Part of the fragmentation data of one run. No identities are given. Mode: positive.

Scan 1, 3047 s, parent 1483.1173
703.6036 <559>; 704.6836 <394>; 780.5702 <752>; 781.5882 <760>; 794.6133 <78>; 795.6982 <75>; 963.6326 <831>; 964.6433 <999>.

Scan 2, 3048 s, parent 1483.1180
703.6600 <482>; 780.0851 <31>; 780.7007 <734>; 794.6715 <82>; 963.7035 <999>.

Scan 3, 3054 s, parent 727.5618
146.9816 <213>; 504.5038 <36>; 542.4894 <122>; 543.4935 <376>; 544.4961 <999>; 667.4847 <54>; 668.4885 <258>.

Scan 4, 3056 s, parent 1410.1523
703.6951 <460>; 704.6929 <933>; 705.6686 <999>; 706.6559 <548>; 707.6050 <68>; 718.6583 <35>; 719.6704 <44>; 720.6896 <36>; 886.8096 <166>; 887.7727 <540>; 888.7417 <819>; 889.7045 <620>; 890.7666 <140>.

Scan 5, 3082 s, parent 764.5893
184.0731 <999>; 337.2735 <127>; 579.5256 <34>; 623.5024 <184>; 666.4590 <74>.

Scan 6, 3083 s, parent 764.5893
183.9364 <105>; 579.6688 <179>; 623.5616 <999>; 666.5398 <65>; 706.5496 <634>.

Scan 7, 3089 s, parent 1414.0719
706.6763 <866>; 707.5726 <999>; 708.5411 <179>; 720.6207 <120>; 721.6122 <148>; 889.7173 <47>; 890.6578 <70>; 1354.0747 <39>.

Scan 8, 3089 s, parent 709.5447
124.9996 <33>; 184.0731 <999>; 185.0767 <345>; 186.0775 <258>.

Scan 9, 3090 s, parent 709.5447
184.0005 <999>; 185.0083 <387>; 186.0242 <218>.

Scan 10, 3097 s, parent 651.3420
277.2331 <100>; 295.2321 <718>; 321.9816 <338>; 341.3152 <42>; 371.0512 <32>; 632.5685 <34>; 634.1956 <999>.

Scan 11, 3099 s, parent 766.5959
146.9817 <93>; 184.0733 <999>; 185.0768 <99>; 186.0775 <37>; 339.2892 <39>; 340.2926 <43>; 561.4872 <55>; 583.4693 <138>; 625.5099 <209>; 668.4607 <34>; 707.4608 <71>.

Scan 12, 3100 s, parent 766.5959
183.9870 <85>; 583.5175 <43>; 623.5701 <77>; 624.6606 <121>; 625.5774 <999>; 668.5269 <30>; 707.5397 <304>; 708.6051 <204>.

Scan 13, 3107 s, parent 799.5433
433.3701 <70>; 459.3021 <771>; 461.3201 <999>; 487.3453 <66>; 781.6287 <208>.

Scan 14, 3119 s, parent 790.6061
183.9566 <109>; 604.5991 <34>; 605.5829 <305>; 649.5827 <91>; 692.5779 <43>; 731.7195 <49>; 732.5914 <999>.

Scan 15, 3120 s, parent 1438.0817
706.6157 <926>; 707.5780 <294>; 720.6279 <136>; 721.6208 <39>; 732.6134 <999>; 733.5754 <321>; 746.6182 <148>; 747.6019 <56>; 889.5989 <57>; 915.6230 <70>; 1379.0568 <41>; 1380.0509 <34>.

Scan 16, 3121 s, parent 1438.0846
706.5813 <911>; 720.6086 <140>; 732.5738 <999>; 746.6245 <141>; 889.6500 <56>; 915.6509 <64>; 1379.0609 <52>.

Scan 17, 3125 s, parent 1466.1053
732.6619 <777>; 733.6456 <999>; 734.6432 <363>; 746.6777 <115>; 747.6562 <168>; 748.6671 <55>; 915.7130 <53>; 916.7139 <72>; 1407.2201 <56>.

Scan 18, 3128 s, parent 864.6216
522.6068 <59>; 540.5905 <999>; 679.6247 <80>; 702.6428 <133>; 806.6498 <104>.

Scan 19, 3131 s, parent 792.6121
146.9816 <140>; 184.0731 <999>; 185.0763 <66>; 587.5017 <52>; 607.5598 <37>; 609.4850 <255>; 694.4716 <69>; 733.4788 <138>.

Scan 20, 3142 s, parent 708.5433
184.0732 <999>; 185.0767 <267>; 186.0774 <142>.

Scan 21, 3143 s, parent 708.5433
184.0144 <999>; 185.0250 <290>; 186.0051 <127>.

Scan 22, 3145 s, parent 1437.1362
705.6747 <671>; 719.7917 <39>; 732.6532 <999>; 746.6837 <93>; 915.7157 <966>; 916.7292 <31>.

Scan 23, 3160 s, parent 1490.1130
732.5588 <830>; 746.5784 <136>; 758.5773 <999>; 772.5865 <146>; 915.5969 <52>; 941.6941 <55>; 1431.0248 <49>.

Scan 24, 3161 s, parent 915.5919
131.0852 <41>; 145.1006 <31>; 184.0731 <999>; 217.1944 <41>; 297.2572 <153>; 315.2677 <287>; 331.2632 <33>; 341.3045 <399>; 371.2939 <424>; 387.2886 <34>; 389.3036 <49>; 655.5650 <330>; 732.5526 <50>.

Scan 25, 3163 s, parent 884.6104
183.9098 <581>; 283.3290 <317>; 310.0589 <188>; 556.5823 <189>; 576.4184 <279>; 602.3406 <426>; 605.6731 <348>; 606.7480 <237>; 628.9023 <200>; 685.7477 <483>; 703.5748 <259>; 715.8100 <297>; 732.8178 <467>; 758.8766 <266>; 786.6801 <243>; 808.6538 <259>; 824.6592 <999>; 825.8740 <401>; 855.5090 <189>; 866.2421 <270>; 866.9757 <764>; 868.4607 <240>.

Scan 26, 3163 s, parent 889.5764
184.0730 <55>; 265.0083 <32>; 283.0187 <999>; 284.0222 <319>; 285.0231 <200>; 605.5468 <49>; 606.5536 <79>; 607.5571 <218>; 629.5389 <52>.

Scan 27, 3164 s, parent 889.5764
264.9915 <54>; 282.9530 <999>; 283.9651 <305>; 284.9333 <186>; 341.3495 <56>; 583.4064 <62>; 605.6329 <106>; 606.5786 <126>; 607.6656 <533>; 625.3400 <41>; 627.5349 <99>; 628.7091 <121>; 629.6076 <957>; 646.7225 <40>; 706.7072 <67>; 758.6971 <48>; 871.7026 <67>.

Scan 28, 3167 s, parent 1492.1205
732.6425 <815>; 733.6464 <930>; 734.6412 <342>; 746.6219 <103>; 747.7305 <164>; 748.7517 <45>; 758.6345 <768>; 759.6400 <999>; 760.6550 <478>; 772.6683 <81>; 773.6952 <157>; 774.6874 <61>; 915.6892 <36>; 916.6844 <57>; 941.7157 <47>; 942.7720 <47>; 943.7631 <34>; 1432.1346 <52>; 1433.1311 <72>.

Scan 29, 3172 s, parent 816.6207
183.9968 <277>; 605.6517 <470>; 617.7057 <51>; 629.6179 <141>; 630.7849 <191>; 631.6492 <999>; 675.6595 <62>; 718.5381 <126>; 757.6828 <106>; 758.6385 <244>; 798.6625 <42>; 799.6505 <40>.

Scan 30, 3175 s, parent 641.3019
249.2413 <50>; 267.1921 <569>; 339.9807 <236>; 622.4538 <34>; 624.1882 <999>.

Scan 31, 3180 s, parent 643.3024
267.2736 <584>; 268.2917 <256>; 269.2351 <142>; 340.0501 <80>; 341.1130 <109>; 342.0111 <254>; 359.3766 <48>; 624.3037 <44>; 625.5243 <405>; 626.3092 <999>.

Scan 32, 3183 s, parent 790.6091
183.9829 <459>; 524.3734 <47>; 591.6197 <136>; 604.7589 <45>; 605.6266 <999>; 649.5949 <190>; 692.5700 <108>; 730.5998 <142>; 731.6052 <82>; 732.6173 <484>.

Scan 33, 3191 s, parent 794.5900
183.9981 <999>; 185.0423 <88>; 605.6769 <48>; 607.5637 <82>; 608.6741 <46>; 609.5895 <153>; 611.5840 <183>; 612.5164 <106>; 614.6619 <42>; 632.7911 <32>; 651.6343 <40>; 652.7457 <53>; 653.6116 <358>; 655.1033 <31>; 671.6823 <131>; 734.8282 <45>; 735.5647 <162>; 736.6601 <31>; 751.5729 <34>; 776.8407 <50>.

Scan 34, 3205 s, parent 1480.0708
720.5772 <610>; 721.5885 <811>; 722.6030 <412>; 734.0217 <41>; 734.6469 <85>; 735.6077 <97>; 736.6306 <79>; 746.7726 <30>; 758.6124 <579>; 759.5933 <999>; 760.6610 <489>; 772.7281 <113>; 773.5815 <152>; 774.6873 <48>; 806.6788 <41>; 903.7476 <53>; 904.8232 <47>; 905.7991 <53>; 942.7100 <78>; 943.7430 <31>; 1421.0813 <90>.

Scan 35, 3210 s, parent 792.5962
183.9824 <315>; 605.6263 <51>; 606.6254 <87>; 607.6097 <435>; 649.5644 <86>; 650.6114 <367>; 651.5587 <999>.

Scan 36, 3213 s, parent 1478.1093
720.6007 <963>; 734.5781 <138>; 758.6071 <999>; 772.6088 <171>; 903.6169 <46>; 941.6689 <68>; 1419.0341 <56>.

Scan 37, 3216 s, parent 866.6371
655.6831 <229>; 667.7225 <65>; 681.0366 <44>; 681.6904 <360>; 683.6106 <133>; 807.5985 <123>; 808.6915 <999>; 809.3481 <64>; 848.8931 <31>.

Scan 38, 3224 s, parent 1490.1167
732.6511 <995>; 733.6708 <625>; 746.6446 <143>; 747.6744 <99>; 758.6445 <999>; 759.6554 <762>; 772.7002 <122>; 773.6901 <118>; 785.6846 <30>; 915.6536 <57>; 916.7427 <41>; 941.8308 <57>; 942.7476 <50>; 1432.2002 <87>.

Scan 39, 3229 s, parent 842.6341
183.9643 <260>; 631.7100 <32>; 643.7295 <30>; 655.6055 <76>; 656.6678 <231>; 657.6025 <999>; 783.5352 <80>; 784.6671 <149>.

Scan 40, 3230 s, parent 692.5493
183.9637 <999>; 184.9765 <260>; 185.9774 <87>; 451.3389 <38>.

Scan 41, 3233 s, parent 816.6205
184.0732 <999>; 605.5514 <136>; 631.5641 <282>; 718.4913 <117>.

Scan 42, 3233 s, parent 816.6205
184.0703 <40>; 605.5751 <258>; 629.6993 <31>; 630.8436 <79>; 631.6185 <999>; 675.5364 <120>; 718.5174 <94>; 757.5067 <60>; 758.6077 <108>.

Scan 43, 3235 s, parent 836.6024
184.0288 <668>; 185.0581 <161>; 186.0210 <44>; 651.6735 <999>; 749.6643 <52>; 754.6382 <38>.

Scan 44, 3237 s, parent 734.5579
183.9862 <999>; 184.9727 <261>; 185.9742 <108>.

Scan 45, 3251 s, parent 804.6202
605.6444 <999>; 649.5997 <199>; 745.5710 <159>; 746.6505 <196>.

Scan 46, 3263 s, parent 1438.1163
690.6564 <96>; 691.6864 <110>; 692.6567 <999>; 706.6719 <121>; 746.6618 <794>; 747.6774 <139>; 760.6796 <156>; 875.7637 <39>; 929.7084 <126>; 1379.1810 <44>.

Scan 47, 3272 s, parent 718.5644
184.0155 <999>; 185.0014 <161>; 186.0049 <31>; 477.3881 <37>.

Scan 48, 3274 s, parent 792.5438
184.0055 <156>; 606.6957 <40>; 607.6541 <124>; 651.5925 <999>.

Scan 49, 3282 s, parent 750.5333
184.0036 <64>; 364.3073 <785>; 365.2801 <999>; 366.2528 <466>; 385.2752 <202>; 386.2859 <386>; 387.2734 <262>; 609.6120 <39>; 731.6272 <77>; 732.6070 <319>.

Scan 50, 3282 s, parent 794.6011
183.9698 <999>; 184.9707 <162>; 611.5617 <90>; 735.5237 <522>.

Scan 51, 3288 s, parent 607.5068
149.0807 <38>; 161.1403 <35>; 261.1688 <45>; 266.2758 <39>; 267.1914 <37>; 277.2019 <53>; 279.2482 <999>; 281.3220 <32>; 291.2808 <45>; 293.2788 <31>; 309.2686 <59>; 551.3523 <91>; 589.5997 <142>.

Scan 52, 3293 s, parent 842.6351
146.9825 <93>; 151.9053 <37>; 165.0987 <34>; 173.9591 <33>; 184.0730 <999>; 186.1734 <43>; 196.8709 <37>; 211.2325 <40>; 216.9503 <44>; 308.7363 <37>; 331.7569 <46>; 450.4178 <37>; 476.8215 <38>; 616.4577 <40>; 657.5742 <140>; 659.5197 <101>; 736.6653 <37>; 782.5000 <49>; 783.5184 <119>; 792.8409 <45>.

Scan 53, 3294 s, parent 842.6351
184.0648 <35>; 631.6556 <32>; 643.7037 <59>; 655.7240 <101>; 656.7189 <146>; 657.6846 <999>; 782.7319 <133>; 783.6429 <708>; 784.8323 <295>.

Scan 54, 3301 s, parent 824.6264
183.9915 <836>; 185.0126 <207>; 186.0742 <94>; 262.1496 <39>; 389.4054 <60>; 464.3304 <38>; 625.6926 <486>; 627.6937 <56>; 639.6422 <999>; 641.6037 <66>; 654.5959 <35>; 683.7329 <61>; 723.5246 <42>; 726.6158 <55>; 741.7031 <43>; 742.7278 <188>; 765.7090 <236>; 766.7355 <625>; 782.6725 <52>; 792.7771 <39>; 806.7484 <105>; 807.7109 <42>.

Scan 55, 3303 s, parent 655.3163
263.2740 <65>; 281.2177 <604>; 339.9523 <211>; 341.2498 <31>; 371.3338 <40>; 509.4563 <148>; 531.6118 <69>; 636.8146 <84>; 638.1746 <999>.

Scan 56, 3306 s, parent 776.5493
107.0858 <35>; 131.0852 <38>; 133.1009 <34>; 184.0731 <999>; 185.0768 <181>; 186.0773 <128>; 292.3015 <45>; 293.3032 <67>; 385.2735 <526>; 386.2767 <886>; 387.2798 <628>; 390.2762 <127>; 391.2798 <211>; 392.2827 <118>.

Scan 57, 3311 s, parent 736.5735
184.0733 <999>; 185.0768 <257>; 186.0776 <106>.

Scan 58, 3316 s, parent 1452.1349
692.6941 <33>; 718.7341 <999>; 719.6849 <318>; 732.7372 <109>; 733.8888 <61>; 734.7154 <578>; 735.6711 <204>; 748.7155 <128>; 749.7156 <43>; 917.7388 <85>; 918.7595 <36>; 1393.1853 <30>.

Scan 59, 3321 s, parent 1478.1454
718.6223 <999>; 719.6244 <552>; 732.6279 <101>; 733.6389 <52>; 734.6844 <132>; 735.7115 <66>; 744.6433 <216>; 745.6144 <120>; 748.7072 <32>; 758.6816 <35>; 760.6477 <604>; 761.6476 <390>; 774.6427 <109>; 775.6328 <82>; 943.6477 <74>; 944.6825 <64>; 1419.0997 <35>; 1420.1610 <69>.

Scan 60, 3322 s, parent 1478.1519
717.8455 <56>; 718.6953 <999>; 732.7007 <120>; 734.6808 <154>; 735.6964 <39>; 743.7078 <58>; 744.6934 <243>; 760.6858 <714>; 761.7423 <40>; 774.6910 <145>; 943.7479 <121>; 1419.2501 <60>.

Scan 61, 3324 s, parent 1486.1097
717.8162 <77>; 718.7523 <997>; 720.0850 <67>; 722.1261 <33>; 733.0232 <89>; 741.7251 <89>; 742.7816 <234>; 744.6198 <477>; 757.1825 <41>; 767.8529 <89>; 768.7941 <999>; 774.7332 <45>; 782.6226 <130>; 783.7692 <31>; 794.8217 <135>; 821.9756 <39>; 853.7473 <62>; 871.7822 <60>; 901.7629 <199>; 927.8112 <123>; 951.9899 <48>; 1427.2175 <232>.

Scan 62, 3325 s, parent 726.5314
361.2621 <173>; 362.2940 <296>; 363.3115 <178>; 364.2647 <815>; 365.2473 <999>; 366.2404 <452>; 707.6020 <130>; 708.5587 <295>.

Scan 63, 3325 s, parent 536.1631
147.0655 <181>; 149.0447 <558>; 167.0553 <65>; 221.0842 <142>; 223.0635 <85>; 225.0428 <61>; 239.0949 <41>; 281.0509 <999>; 299.0615 <648>; 326.9656 <182>; 341.0175 <136>; 344.9763 <236>; 359.0283 <91>; 415.0366 <190>.

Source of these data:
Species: Homo sapiens
Mass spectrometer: LTQ Orbitrap Velos
Time: 3 hours
Treatment: MERS-CoV delta4b mutant infection
Method: lipidomics, positive mode
Material: Calu-3 2B4 cells
Data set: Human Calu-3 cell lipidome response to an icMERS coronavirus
